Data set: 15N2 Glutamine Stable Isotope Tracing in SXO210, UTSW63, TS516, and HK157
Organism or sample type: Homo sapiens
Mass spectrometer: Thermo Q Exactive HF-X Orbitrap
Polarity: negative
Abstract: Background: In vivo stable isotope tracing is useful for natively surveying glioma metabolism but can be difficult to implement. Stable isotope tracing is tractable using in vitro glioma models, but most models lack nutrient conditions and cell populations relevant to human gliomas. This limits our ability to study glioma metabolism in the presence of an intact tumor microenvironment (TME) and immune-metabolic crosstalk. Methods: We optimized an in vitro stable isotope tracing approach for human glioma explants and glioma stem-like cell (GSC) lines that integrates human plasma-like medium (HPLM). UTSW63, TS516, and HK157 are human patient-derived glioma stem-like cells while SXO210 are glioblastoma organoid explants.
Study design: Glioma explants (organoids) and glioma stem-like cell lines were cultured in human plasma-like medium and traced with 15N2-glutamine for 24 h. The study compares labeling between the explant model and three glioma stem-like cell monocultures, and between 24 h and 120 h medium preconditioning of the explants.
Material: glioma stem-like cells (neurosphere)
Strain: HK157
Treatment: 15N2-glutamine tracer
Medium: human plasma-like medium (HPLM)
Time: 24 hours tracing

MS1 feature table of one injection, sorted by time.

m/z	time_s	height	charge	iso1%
154.918	627	4.9e4	-	-
625.937	627	4.5e4	-	-
542.982	627	4.3e4	-	-
118.942	629	7.0e5	-	-
232.883	629	6.3e5	-	-
196.923	629	3.9e5	-	-
389.051	629	3.0e5	-	-
276.847	629	2.7e5	-	-
216.919	629	2.4e5	-	-
260.873	629	2.4e5	-	-
134.916	629	2.3e5	-	-
238.891	629	2.1e5	-	-
97.959	629	2.1e5	-	-
254.865	629	2.0e5	-	-
218.944	629	1.9e5	-	-
359.040	629	1.7e5	-	-
312.894	629	1.7e5	-	-
336.859	629	1.6e5	-	-
218.905	629	1.6e5	-	-
292.821	629	1.5e5	-	-
178.963	629	1.5e5	-	-
253.914	629	1.5e5	-	-
79.957	629	1.3e5	-	-
374.814	629	1.2e5	-	-
327.015	629	1.1e5	-	-
330.892	629	1.1e5	-	-
196.885	629	1.1e5	-	-
175.937	629	1.0e5	-	-
224.843	629	1.0e5	-	-
472.782	629	1.0e5	-	-
374.824	629	7.7e4	-	-
356.888	629	6.8e4	-	-
199.170	629	6.7e4	-	-
418.778	629	6.1e4	-	-
412.770	629	5.8e4	-	-
176.933	629	5.5e4	-	-
342.876	629	5.3e4	-	-
256.911	629	4.8e4	-	-
390.788	629	4.6e4	-	-
234.879	629	4.4e4	-	-
278.911	629	4.3e4	-	-
200.945	630	4.1e5	-	-
270.925	630	3.4e5	-	-
200.986	630	2.4e5	-	-
354.061	630	2.1e5	-	-
137.940	630	1.2e5	-	-
282.948	630	1.2e5	-	-
187.026	630	1.1e5	-	-
254.991	630	9.2e4	-	-
358.850	630	8.4e4	-	-
217.948	630	7.6e4	-	-
396.796	630	7.3e4	-	-
210.008	630	6.7e4	-	-
430.863	630	6.3e4	-	-
294.993	630	5.3e4	-	-
446.837	630	4.5e4	-	-
240.937	630	4.5e4	-	-
185.118	630	4.2e4	-	-
298.922	631	1.2e5	-	-
384.829	631	7.5e4	-	-
367.105	631	4.5e4	-	-
344.998	631	4.2e4	-	-
289.067	632	2.1e5	-	-
168.949	632	1.3e5	-	-
271.057	632	1.2e5	-	-
314.896	632	6.0e4	-	-
119.011	632	4.2e4	-	-
138.970	633	4.1e5	-	-
160.015	633	1.2e5	-	-
124.999	634	5.7e5	-	-
72.009	634	4.4e4	-	-
328.058	634	4.2e4	-	-
156.991	637	7.0e5	-	-
110.036	637	1.0e5	-	-
116.972	638	1.8e5	-	-
204.913	638	8.1e4	-	-
71.014	638	7.2e4	-	-
302.890	638	6.5e4	-	-
298.931	638	4.4e4	-	-
185.010	639	6.2e5	-	-
96.969	639	5.4e5	-	-
204.970	639	1.3e5	-	-
94.993	639	7.9e4	-	-
292.891	639	7.8e4	-	-
384.893	639	4.9e4	-	-
230.045	639	4.4e4	-	-
156.944	639	4.1e4	-	-
154.947	640	5.9e5	-	-
166.054	640	2.3e5	-	-
340.924	640	1.1e5	1	22
173.957	641	2.1e5	-	-
286.912	641	1.4e5	-	-
155.947	641	5.1e4	-	-
310.902	641	4.5e4	-	-
232.924	643	3.6e5	-	-
174.954	643	1.3e5	-	-
278.929	643	7.2e4	-	-
313.931	643	6.1e4	-	-
234.921	643	5.0e4	-	-
368.919	644	4.9e4	-	-
154.026	644	4.0e4	-	-
292.946	644	4.0e4	-	-
235.953	645	1.2e5	-	-
220.887	645	1.0e5	-	-
166.975	645	6.8e4	-	-
140.985	645	4.9e4	-	-
293.045	645	4.4e4	-	-
362.906	645	4.4e4	-	-
156.991	646	7.3e5	-	-
168.985	646	7.9e4	-	-
442.017	646	5.6e4	-	-
251.961	649	1.8e5	-	-
504.943	650	3.9e5	1	11
564.881	650	7.4e4	-	-
384.985	650	4.8e4	-	-
240.977	650	4.8e4	-	-
180.952	650	4.3e4	-	-
548.907	650	4.1e4	-	-
208.934	651	8.2e5	-	-
402.995	651	4.4e5	1	10
281.972	651	1.3e5	1	27
288.909	651	7.7e4	-	-
290.968	651	7.4e4	-	-
558.873	651	5.0e4	-	-
210.931	652	3.4e5	-	-
526.925	652	1.6e5	1	19
564.952	652	1.6e5	1	24
542.899	652	1.5e5	-	-
586.934	652	4.8e4	-	-
602.909	652	4.3e4	-	-
96.970	653	5.6e5	-	-
520.917	653	1.8e5	-	-
208.065	653	7.6e4	-	-
209.934	653	7.3e4	-	-
504.931	653	4.5e4	-	-
156.991	654	6.8e5	-	-
168.993	654	6.4e4	-	-
224.843	654	5.9e4	-	-
281.480	658	8.1e4	-	-
402.011	658	7.5e4	-	-
519.933	658	4.4e4	-	-
111.009	659	7.7e5	1	5
481.977	659	3.7e5	1	9
294.993	659	1.8e5	-	-
372.970	659	8.1e4	-	-
293.997	659	7.3e4	-	-
233.924	659	6.8e4	-	-
137.996	659	6.8e4	-	-
154.965	660	6.1e5	-	-
156.991	660	5.9e5	-	-
503.959	660	9.7e4	-	-
119.037	660	4.1e4	-	-
105.019	660	4.0e4	-	-
386.033	661	7.3e4	-	-
96.977	661	5.1e4	-	-
295.004	661	4.8e4	-	-
189.040	661	4.4e4	-	-
213.002	661	4.2e4	-	-
190.969	663	9.0e4	-	-
310.979	663	4.5e4	-	-
173.009	664	3.0e5	-	-
129.019	664	2.1e5	-	-
85.029	664	1.1e5	-	-
302.947	666	9.1e4	-	-
181.009	667	2.5e5	-	-
220.944	667	1.9e5	-	-
76.970	667	1.6e5	-	-
119.011	667	4.3e4	-	-
134.047	668	8.4e4	-	-
286.916	668	7.0e4	-	-
286.973	668	6.6e4	-	-
191.024	668	4.4e4	-	-
338.988	670	1.2e5	-	-
169.031	670	9.7e4	-	-
179.014	671	6.8e5	-	-
168.949	671	1.3e5	-	-
318.848	672	1.9e5	-	-
316.847	672	1.5e5	-	-
422.087	672	1.4e5	-	-
315.848	672	1.3e5	-	-
312.849	672	1.2e5	-	-
314.848	672	9.0e4	-	-
317.848	672	7.5e4	-	-
175.025	672	5.2e4	-	-
241.217	672	4.2e4	-	-
99.009	672	4.2e4	-	-
286.068	672	4.0e4	-	-
242.873	673	5.5e5	-	-
239.871	673	5.2e5	-	-
236.870	673	5.1e5	-	-
162.893	673	3.7e5	-	-
160.892	673	2.5e5	-	-
159.894	673	2.4e5	-	-
156.895	673	2.2e5	-	-
164.895	673	1.6e5	-	-
161.894	673	1.5e5	-	-
158.893	673	1.2e5	-	-
100.985	673	1.1e5	-	-
320.850	673	1.1e5	-	-
304.078	673	8.8e4	-	-
241.870	673	8.2e4	-	-
235.872	673	5.2e4	-	-
94.993	674	1.8e5	-	-
114.980	676	9.4e4	-	-
231.016	676	4.4e4	-	-
119.037	677	4.2e4	-	-
384.985	679	6.2e4	-	-
385.114	679	5.8e4	-	-
116.905	679	4.5e4	-	-
282.957	679	4.0e4	-	-
146.046	680	1.2e5	-	-
168.985	683	7.7e4	-	-
168.994	683	5.1e4	-	-
179.014	684	7.8e5	-	-
318.921	684	7.0e4	-	-
156.991	685	7.2e5	-	-
232.979	685	2.2e5	-	-
168.948	685	1.2e5	-	-
384.833	685	7.5e4	-	-
119.010	685	5.2e4	-	-
161.960	688	2.8e5	-	-
116.983	688	7.9e4	-	-
581.921	688	5.5e4	-	-
543.965	690	1.3e5	1	16
565.947	690	5.5e4	-	-
188.970	691	2.3e5	-	-
271.472	691	1.2e5	-	-
442.017	691	1.1e5	-	-
168.993	691	6.9e4	-	-
603.974	691	4.5e4	-	-
521.983	692	5.4e5	1	13
301.483	692	8.7e4	-	-
216.135	692	4.4e4	-	-
194.957	693	6.6e4	-	-
194.908	694	1.0e5	-	-
194.855	694	7.8e4	-	-
543.953	694	6.9e4	-	-
384.952	694	4.9e4	-	-
156.991	695	6.8e5	-	-
236.918	695	8.6e4	-	-
360.932	695	6.0e4	-	-
579.027	697	6.3e5	1	19
289.009	697	1.2e5	-	-
638.965	697	6.7e4	-	-
622.991	697	6.3e4	-	-
184.938	697	4.6e4	-	-
601.009	698	1.3e5	1	22
116.952	698	7.6e4	-	-
616.983	698	5.6e4	-	-
559.939	698	5.3e4	-	-
300.000	698	4.2e4	-	-
402.994	699	1.2e5	-	-
224.843	699	6.2e4	-	-
384.986	699	5.9e4	-	-
99.009	699	5.2e4	-	-
159.031	700	4.3e4	-	-
85.004	700	4.1e4	-	-
156.991	702	7.1e5	-	-
116.025	702	2.1e5	-	-
137.003	704	5.5e5	-	-
203.021	704	1.9e5	-	-
128.010	704	1.7e5	-	-
338.988	704	1.2e5	-	-
89.014	704	5.7e4	-	-
194.900	704	5.2e4	-	-
366.986	704	5.0e4	-	-
116.905	705	7.3e4	-	-
230.032	706	6.4e4	-	-
262.955	708	1.9e5	-	-
242.052	708	4.5e4	-	-
410.987	708	4.0e4	-	-
131.082	710	1.8e5	-	-
344.958	710	1.0e5	-	-
168.994	710	5.8e4	-	-
154.947	711	5.1e5	-	-
94.993	711	2.2e5	-	-
213.085	711	7.8e4	-	-
170.997	712	5.0e4	-	-
99.006	714	4.8e5	-	-
246.981	715	1.7e5	-	-
142.996	715	5.4e4	-	-
456.857	715	5.0e4	-	-
254.961	717	8.6e4	-	-
328.984	717	7.7e4	-	-
238.994	717	4.4e4	-	-
384.960	718	7.4e4	-	-
140.986	718	4.7e4	-	-
76.970	719	1.5e5	-	-
224.842	719	5.7e4	-	-
384.985	719	4.8e4	-	-
94.993	720	2.6e5	-	-
116.925	721	7.6e4	-	-
96.977	722	4.7e4	-	-
98.949	722	4.1e4	-	-
156.991	726	7.0e5	-	-
116.905	727	2.1e5	-	-
194.854	727	1.7e5	-	-
118.969	727	6.4e4	-	-
138.910	727	6.1e4	-	-
73.018	727	4.0e4	-	-
273.883	728	4.5e5	1	10
99.926	728	1.3e5	-	-
223.020	728	8.6e4	-	-
224.843	728	7.6e4	-	-
126.019	728	4.6e4	-	-
197.903	728	4.4e4	-	-
350.860	729	3.3e5	1	23
168.985	729	9.6e4	-	-
236.887	729	6.1e4	-	-
134.894	731	6.8e5	-	-
192.911	731	5.7e5	-	-
114.934	731	5.7e5	-	-
118.927	731	2.9e5	-	-
136.891	731	1.9e5	-	-
135.894	731	7.6e4	-	-
216.853	731	7.4e4	-	-
220.913	731	5.6e4	-	-
176.895	732	9.8e4	-	-
194.900	732	7.6e4	-	-
134.047	732	7.3e4	-	-
278.981	733	1.4e5	-	-
316.890	733	6.6e4	-	-
194.914	733	5.2e4	-	-
99.009	733	4.7e4	-	-
99.020	733	4.6e4	-	-
428.837	733	4.3e4	-	-
194.911	734	7.9e4	-	-
132.923	734	7.4e4	-	-
168.993	734	5.5e4	-	-
116.935	734	4.2e4	-	-
270.888	735	1.1e5	-	-
384.985	735	5.1e4	-	-
274.880	736	1.3e5	-	-
116.921	736	4.1e4	-	-
156.991	738	7.0e5	-	-
115.920	739	4.6e4	-	-
76.970	740	1.3e5	-	-
168.986	740	1.2e5	-	-
194.957	740	1.1e5	-	-
194.902	740	1.0e5	-	-
169.031	740	8.4e4	-	-
194.855	741	1.2e5	-	-
224.844	741	7.3e4	-	-
164.012	741	4.0e4	-	-
143.991	743	4.6e4	-	-
168.985	747	7.8e4	-	-
392.863	747	4.3e4	-	-
452.884	747	4.2e4	-	-
72.009	747	4.1e4	-	-
156.991	748	5.7e5	-	-
116.931	748	4.5e4	-	-
112.937	749	1.4e5	-	-
140.986	749	5.8e4	-	-
384.987	749	4.6e4	-	-
426.961	749	4.1e4	-	-
194.910	753	9.4e4	-	-
141.013	753	4.4e4	-	-
165.019	755	8.1e5	-	-
169.029	756	7.6e4	-	-
181.015	756	7.5e4	-	-
263.012	756	5.2e4	-	-
385.108	756	4.8e4	-	-
99.009	756	4.3e4	-	-
119.011	759	5.0e4	-	-
384.831	760	7.2e4	-	-
494.866	761	4.3e4	-	-
176.010	762	1.5e5	-	-
224.844	762	7.1e4	-	-
116.952	762	6.7e4	-	-
94.993	763	3.6e5	-	-
141.048	763	4.3e4	-	-
389.891	766	7.1e4	-	-
384.988	766	4.8e4	-	-
339.200	766	4.1e4	-	-
204.005	767	5.8e5	1	8
160.015	767	4.3e5	-	-
169.030	767	1.1e5	-	-
484.879	767	7.9e4	1	27
168.994	767	4.9e4	-	-
483.985	768	1.1e5	-	-
417.956	768	8.1e4	-	-
168.949	768	7.2e4	-	-
361.007	768	6.0e4	-	-
499.959	768	5.8e4	-	-
194.856	768	5.0e4	-	-
384.835	768	4.6e4	-	-
372.013	768	4.3e4	-	-
162.982	768	4.0e4	-	-
380.000	769	3.3e5	1	13
419.987	769	2.7e5	-	-
343.995	769	2.0e5	1	15
401.982	769	1.8e5	1	14
440.008	769	1.5e5	-	-
117.009	769	1.3e5	-	-
424.036	769	1.0e5	-	-
294.993	769	8.1e4	-	-
194.956	769	7.9e4	-	-
499.946	769	6.2e4	-	-
535.996	769	6.2e4	-	-
366.002	769	5.9e4	-	-
